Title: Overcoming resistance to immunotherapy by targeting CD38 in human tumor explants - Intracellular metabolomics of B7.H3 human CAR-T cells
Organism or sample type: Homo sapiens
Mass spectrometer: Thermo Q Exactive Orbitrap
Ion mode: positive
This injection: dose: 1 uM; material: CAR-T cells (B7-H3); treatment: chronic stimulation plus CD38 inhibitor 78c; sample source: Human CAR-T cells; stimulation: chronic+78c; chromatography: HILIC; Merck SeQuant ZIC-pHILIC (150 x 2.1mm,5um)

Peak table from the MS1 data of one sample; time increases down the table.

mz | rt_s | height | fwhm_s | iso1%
391.175 | 502 | 4.1e5 | 9 | -
359.128 | 502 | 2.5e5 | 36 | -
193.061 | 502 | 2.4e5 | 15 | -
244.092 | 503 | 1.2e6 | 15 | -
235.093 | 503 | 7.3e5 | 14 | -
88.039 | 503 | 4.9e5 | 10 | -
144.066 | 503 | 4.8e5 | 16 | -
290.269 | 503 | 2.9e5 | 153 | -
296.098 | 505 | 1.1e6 | 18 | -
247.058 | 505 | 9.3e5 | 10 | -
212.104 | 505 | 6.4e5 | 13 | -
196.061 | 505 | 6.0e5 | 16 | -
180.098 | 505 | 3.8e5 | 9 | -
279.059 | 505 | 3.0e5 | 10 | -
359.109 | 505 | 2.5e5 | 25 | -
178.071 | 506 | 1.4e6 | 10 | -
205.068 | 506 | 1.4e6 | 15 | -
321.093 | 506 | 7.7e5 | 36 | -
324.110 | 506 | 6.2e5 | 8 | -
181.009 | 506 | 5.0e5 | 10 | -
212.085 | 506 | 4.3e5 | 54 | -
260.077 | 506 | 4.1e5 | 26 | -
346.088 | 506 | 3.5e5 | 14 | -
160.061 | 506 | 3.2e5 | 16 | -
378.114 | 506 | 3.0e5 | 7 | -
270.109 | 506 | 2.9e5 | 22 | -
354.120 | 506 | 2.8e5 | 6 | -
303.050 | 507 | 1.2e6 | 7 | -
328.105 | 507 | 7.8e5 | 9 | -
211.019 | 507 | 7.3e5 | 10 | -
430.110 | 507 | 6.6e5 | 23 | -
333.060 | 507 | 5.9e5 | 7 | -
356.109 | 507 | 3.5e5 | 17 | -
284.982 | 507 | 3.3e5 | 10 | -
407.024 | 507 | 3.0e5 | 7 | -
269.040 | 507 | 2.6e5 | 8 | -
397.033 | 507 | 2.4e5 | 7 | -
150.066 | 508 | 8.8e5 | 9 | -
228.098 | 508 | 8.2e5 | 14 | -
295.114 | 508 | 6.3e5 | 50 | -
181.061 | 508 | 5.6e5 | 12 | -
319.023 | 508 | 4.2e5 | 7 | -
189.124 | 508 | 3.5e5 | 75 | -
115.076 | 508 | 3.1e5 | 50 | -
349.125 | 508 | 2.8e5 | 13 | -
350.060 | 508 | 2.7e5 | 6 | -
356.100 | 508 | 2.5e5 | 8 | -
362.109 | 508 | 2.5e5 | 16 | -
298.094 | 509 | 2.4e6 | 9 | 10
174.088 | 509 | 1.8e6 | 12 | -
259.093 | 509 | 1.6e6 | 13 | 16
403.147 | 509 | 1.5e6 | 10 | 20
333.093 | 509 | 1.4e6 | 10 | 16
358.125 | 509 | 1.3e6 | 36 | -
199.072 | 509 | 1.3e6 | 12 | -
332.145 | 509 | 1.3e6 | 10 | -
127.050 | 509 | 1.1e6 | 15 | -
226.071 | 509 | 1.0e6 | 8 | -
129.066 | 509 | 9.2e5 | 15 | -
112.039 | 509 | 7.3e5 | 14 | -
303.082 | 509 | 6.8e5 | 17 | -
331.045 | 509 | 6.4e5 | 9 | -
218.066 | 509 | 6.3e5 | 17 | -
297.098 | 509 | 6.1e5 | 8 | -
118.065 | 509 | 5.9e5 | 65 | -
208.082 | 509 | 5.6e5 | 9 | -
325.093 | 509 | 4.7e5 | 8 | -
104.107 | 509 | 4.0e5 | 16 | -
386.120 | 509 | 3.9e5 | 28 | -
238.083 | 509 | 3.6e5 | 16 | -
292.114 | 509 | 3.4e5 | 16 | -
330.130 | 509 | 3.3e5 | 33 | -
266.064 | 509 | 3.3e5 | 12 | -
313.176 | 509 | 3.3e5 | 13 | -
183.099 | 509 | 3.0e5 | 8 | -
291.119 | 509 | 3.0e5 | 51 | -
276.196 | 509 | 2.9e5 | 133 | -
171.040 | 509 | 2.6e5 | 16 | -
297.070 | 509 | 2.5e5 | 20 | -
368.109 | 509 | 2.5e5 | 33 | -
361.125 | 509 | 2.5e5 | 20 | -
186.076 | 509 | 2.4e5 | 53 | -
191.067 | 510 | 1.7e6 | 20 | -
326.089 | 510 | 1.5e6 | 9 | -
328.078 | 510 | 1.1e6 | 12 | -
220.082 | 510 | 1.0e6 | 17 | -
410.083 | 510 | 9.2e5 | 8 | -
176.092 | 510 | 7.7e5 | 20 | -
190.071 | 510 | 7.6e5 | 15 | -
276.072 | 510 | 7.3e5 | 17 | -
128.034 | 510 | 7.1e5 | 38 | -
305.098 | 510 | 6.4e5 | 14 | -
261.072 | 510 | 6.3e5 | 12 | -
354.084 | 510 | 6.2e5 | 9 | -
258.061 | 510 | 5.7e5 | 14 | -
388.105 | 510 | 5.1e5 | 6 | -
247.140 | 510 | 4.8e5 | 10 | -
243.098 | 510 | 4.6e5 | 12 | -
262.092 | 510 | 4.5e5 | 21 | -
273.072 | 510 | 4.3e5 | 20 | -
166.061 | 510 | 4.2e5 | 8 | -
236.077 | 510 | 4.1e5 | 26 | -
197.093 | 510 | 3.9e5 | 24 | -
259.140 | 510 | 3.9e5 | 9 | -
125.035 | 510 | 3.9e5 | 8 | -
213.094 | 510 | 3.6e5 | 15 | -
285.072 | 510 | 3.6e5 | 25 | -
195.062 | 510 | 3.6e5 | 16 | -
260.124 | 510 | 3.4e5 | 16 | -
160.024 | 510 | 3.1e5 | 16 | -
287.087 | 510 | 2.9e5 | 25 | -
241.082 | 510 | 2.8e5 | 32 | -
242.066 | 510 | 2.5e5 | 30 | -
403.116 | 510 | 2.4e5 | 9 | -
269.149 | 510 | 2.4e5 | 8 | -
387.104 | 510 | 2.4e5 | 30 | -
315.082 | 510 | 2.3e5 | 16 | -
215.067 | 511 | 1.6e6 | 10 | -
194.103 | 511 | 1.2e6 | 17 | -
248.077 | 511 | 9.7e5 | 21 | -
357.141 | 511 | 7.8e5 | 29 | -
322.077 | 511 | 7.7e5 | 31 | -
302.098 | 511 | 6.7e5 | 13 | -
287.135 | 511 | 6.3e5 | 20 | -
282.118 | 511 | 5.9e5 | 10 | -
266.087 | 511 | 4.0e5 | 16 | -
153.103 | 511 | 3.8e5 | 13 | -
142.050 | 511 | 3.7e5 | 54 | -
264.108 | 511 | 3.5e5 | 9 | -
188.056 | 511 | 3.5e5 | 9 | -
421.184 | 511 | 3.3e5 | 15 | -
201.040 | 511 | 2.9e5 | 18 | -
272.088 | 511 | 2.6e5 | 69 | -
401.071 | 511 | 2.5e5 | 7 | -
312.119 | 511 | 2.5e5 | 58 | -
229.130 | 513 | 9.1e5 | 15 | -
246.109 | 513 | 8.0e5 | 14 | -
172.061 | 513 | 7.9e5 | 15 | -
263.000 | 513 | 6.5e5 | 13 | -
212.085 | 513 | 5.7e5 | 18 | -
303.069 | 513 | 4.9e5 | 13 | -
164.056 | 513 | 4.6e5 | 20 | -
402.068 | 513 | 4.2e5 | 9 | -
231.050 | 513 | 3.7e5 | 9 | -
348.056 | 513 | 3.0e5 | 7 | -
162.040 | 513 | 3.0e5 | 14 | -
261.061 | 513 | 2.9e5 | 23 | -
255.061 | 513 | 2.7e5 | 14 | -
225.072 | 513 | 2.7e5 | 21 | -
331.114 | 513 | 2.5e5 | 49 | -
264.072 | 513 | 2.5e5 | 28 | -
430.063 | 513 | 2.4e5 | 8 | -
154.087 | 513 | 2.4e5 | 46 | -
166.071 | 514 | 1.6e6 | 25 | -
336.022 | 514 | 9.5e5 | 7 | -
202.072 | 514 | 8.7e5 | 16 | -
257.049 | 514 | 7.7e5 | 6 | -
278.087 | 514 | 7.2e5 | 21 | -
232.043 | 514 | 6.7e5 | 15 | -
146.045 | 514 | 6.6e5 | 18 | -
338.342 | 514 | 5.6e5 | 15 | -
307.066 | 514 | 5.6e5 | 20 | -
304.066 | 514 | 5.4e5 | 17 | -
289.055 | 514 | 4.5e5 | 14 | -
235.030 | 514 | 3.7e5 | 12 | -
288.056 | 514 | 3.5e5 | 6 | -
211.108 | 514 | 2.8e5 | 13 | -
148.061 | 515 | 1.5e6 | 26 | -
364.017 | 515 | 4.8e5 | 9 | -
246.061 | 515 | 3.0e5 | 16 | -
219.050 | 515 | 2.8e5 | 16 | -
353.100 | 515 | 2.5e5 | 9 | -
286.040 | 515 | 2.4e5 | 6 | -
341.059 | 516 | 6.2e5 | 12 | -
147.040 | 516 | 6.2e5 | 9 | -
243.048 | 516 | 4.8e5 | 13 | -
294.082 | 516 | 4.1e5 | 30 | -
324.093 | 516 | 2.8e5 | 13 | -
140.034 | 516 | 2.6e5 | 12 | -
165.079 | 516 | 2.5e5 | 14 | -
170.129 | 517 | 2.4e6 | 16 | 8
156.029 | 517 | 2.2e6 | 16 | 8
203.055 | 517 | 1.4e6 | 10 | -
263.087 | 517 | 1.3e6 | 14 | -
214.032 | 517 | 7.6e5 | 16 | -
306.082 | 517 | 6.3e5 | 10 | -
449.039 | 517 | 5.1e5 | 9 | -
209.077 | 517 | 4.5e5 | 16 | -
251.988 | 517 | 4.0e5 | 8 | -
210.061 | 517 | 3.9e5 | 22 | -
221.066 | 517 | 3.4e5 | 12 | -
166.085 | 517 | 3.1e5 | 15 | -
298.113 | 517 | 2.5e5 | 10 | -
111.092 | 517 | 2.4e5 | 12 | -
174.040 | 518 | 2.0e6 | 18 | -
166.091 | 518 | 1.9e6 | 25 | -
143.034 | 518 | 9.8e5 | 14 | -
238.092 | 518 | 8.6e5 | 10 | -
195.077 | 518 | 7.7e5 | 16 | -
130.050 | 518 | 4.4e5 | 25 | -
